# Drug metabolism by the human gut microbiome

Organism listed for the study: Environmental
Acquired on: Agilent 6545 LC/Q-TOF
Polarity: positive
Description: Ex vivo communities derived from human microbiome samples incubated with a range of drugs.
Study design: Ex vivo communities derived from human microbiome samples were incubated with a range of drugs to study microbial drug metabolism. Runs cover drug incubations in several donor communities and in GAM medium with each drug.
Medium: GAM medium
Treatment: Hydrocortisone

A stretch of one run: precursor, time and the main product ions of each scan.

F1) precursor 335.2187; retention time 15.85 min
{"mz": [109.073,116.870,123.077,131.084,138.959,139.061,154.017,155.085,160.927,165.138,165.805,173.103,195.109,219.168,226.144,247.185,247.850,255.143,297.119,317.301],
 "y": [31,13,38,50,40,63,4,41,19,63,17,100,13,41,34,19,22,9,39,29]}

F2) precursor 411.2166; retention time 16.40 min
{"mz": [109.064,121.062,123.088,130.086,142.158,159.090,161.078,173.056,185.132,216.211,242.084,291.280,292.178,293.165,295.094,296.079,307.074,321.243,329.153,334.923,344.049,390.982],
 "y": [20,12,41,100,9,12,11,24,9,17,14,11,26,8,30,6,6,26,20,10,11,16]}

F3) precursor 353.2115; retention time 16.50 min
{"mz": [110.073,111.025,113.004,121.084,127.010,130.118,131.085,133.099,141.069,147.082,148.084,151.021,163.142,167.036,189.083,221.084,251.073,252.156,285.890,320.189,325.157,328.812],
 "y": [74,42,77,53,56,22,14,44,32,51,97,63,100,61,19,50,41,34,26,13,18,17]}

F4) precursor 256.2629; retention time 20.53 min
{"mz": [102.091,146.083,155.060,179.087,185.036,204.045,209.039],
 "y": [83,28,19,36,100,74,10]}

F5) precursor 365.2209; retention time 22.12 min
{"mz": [162.844,180.076,207.070,209.058,211.060,217.076,219.066,220.075,223.078,223.111,225.078,235.083,236.070,238.074,248.091,249.067,251.081,251.720,252.085,262.018,265.098,266.100],
 "y": [8,13,39,17,13,22,38,14,10,15,16,63,19,34,25,23,100,13,11,10,28,33]}

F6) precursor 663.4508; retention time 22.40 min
{"mz": [307.106,327.075,383.140,439.201,495.263,551.323,607.385],
 "y": [3,10,18,43,100,27,3]}

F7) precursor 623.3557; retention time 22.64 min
{"mz": [117.010,135.018,155.035,159.041,171.038,171.079,177.166,197.088,223.049,239.063,240.101,243.098,264.265,297.037,299.054,325.069,334.304,401.286,450.300,451.314,459.323,487.483],
 "y": [21,14,100,13,17,26,29,14,13,12,13,17,13,17,36,37,16,16,15,51,18,15]}

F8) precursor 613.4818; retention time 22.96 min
{"mz": [108.082,115.046,119.084,135.115,149.131,165.125,166.033,179.143,195.173,201.162,201.824,210.142,235.292,271.111,297.222,316.261,345.236,360.145,525.295,560.465,584.120,595.371],
 "y": [32,12,100,55,21,57,14,38,81,8,12,44,13,34,27,24,34,20,16,17,52,24]}

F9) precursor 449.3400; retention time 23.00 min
{"mz": [105.032,109.099,124.078,159.077,169.099,171.080,181.100,187.075,193.094,196.088,197.090,199.073,201.084,209.095,213.092,221.089,224.078,224.105,238.095,260.803,292.171,439.076],
 "y": [32,23,12,14,24,11,38,100,12,21,15,37,38,21,10,31,20,24,9,11,9,10]}

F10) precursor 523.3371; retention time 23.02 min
{"mz": [135.121,137.133,171.078,195.077,197.060,199.163,201.054,202.062,207.115,222.097,225.089,227.034,250.194,251.141,259.950,262.119,277.784,278.121,291.311,313.317,424.145,454.963],
 "y": [56,100,10,87,94,61,30,54,81,23,62,29,18,23,5,53,14,60,15,8,10,13]}

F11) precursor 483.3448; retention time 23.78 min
{"mz": [106.098,111.044,121.101,141.053,147.082,149.020,159.044,171.043,173.059,183.054,187.075,195.076,195.212,201.054,203.058,208.084,209.135,209.165,243.129,265.061,407.403],
 "y": [15,44,41,71,20,44,60,78,100,15,34,12,8,51,12,19,55,4,6,12,14]}

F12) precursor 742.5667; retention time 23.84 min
{"mz": [119.084,133.087,139.035,173.100,194.028,223.073,297.218,300.851,305.746,311.295,312.831,319.004,357.701,371.227,385.122,476.515,517.360],
 "y": [8,15,16,3,5,13,6,2,5,100,4,4,3,7,5,2,8]}

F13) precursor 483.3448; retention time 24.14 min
{"mz": [111.078,111.117,118.122,121.028,121.101,123.115,135.113,141.090,146.029,147.046,149.023,189.125,201.055,209.091,211.116,335.335],
 "y": [14,3,4,2,3,4,2,3,4,11,100,4,8,4,2,4]}

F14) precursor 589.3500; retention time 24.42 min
{"mz": [101.022,113.020,122.057,135.116,137.021,155.033,156.036,169.051,173.059,197.059,203.091,212.083,219.080,221.057,224.087,235.074,237.093,237.157,253.120,287.092,385.249,434.316],
 "y": [19,10,10,13,18,100,11,16,17,13,9,12,10,11,12,31,10,8,9,14,9,13]}

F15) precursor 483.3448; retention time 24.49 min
{"mz": [107.086,117.069,123.080,145.064,147.039,149.024,183.045,187.033,199.037,199.076,199.169,201.056,209.095,215.101,230.091,251.103,371.012,415.704,439.324,476.704],
 "y": [40,16,31,49,16,100,8,35,37,6,4,35,24,19,46,17,6,6,8,7]}

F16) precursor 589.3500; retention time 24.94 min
{"mz": [129.014,137.135,155.033,157.098,173.059,207.082,211.070,212.082,221.051,224.077,225.090,235.073,237.087,238.097,239.069,245.099,247.860,251.105,274.852,304.125,333.236,571.352],
 "y": [17,4,100,13,4,5,18,12,7,9,7,8,3,9,4,9,6,15,3,17,3,4]}
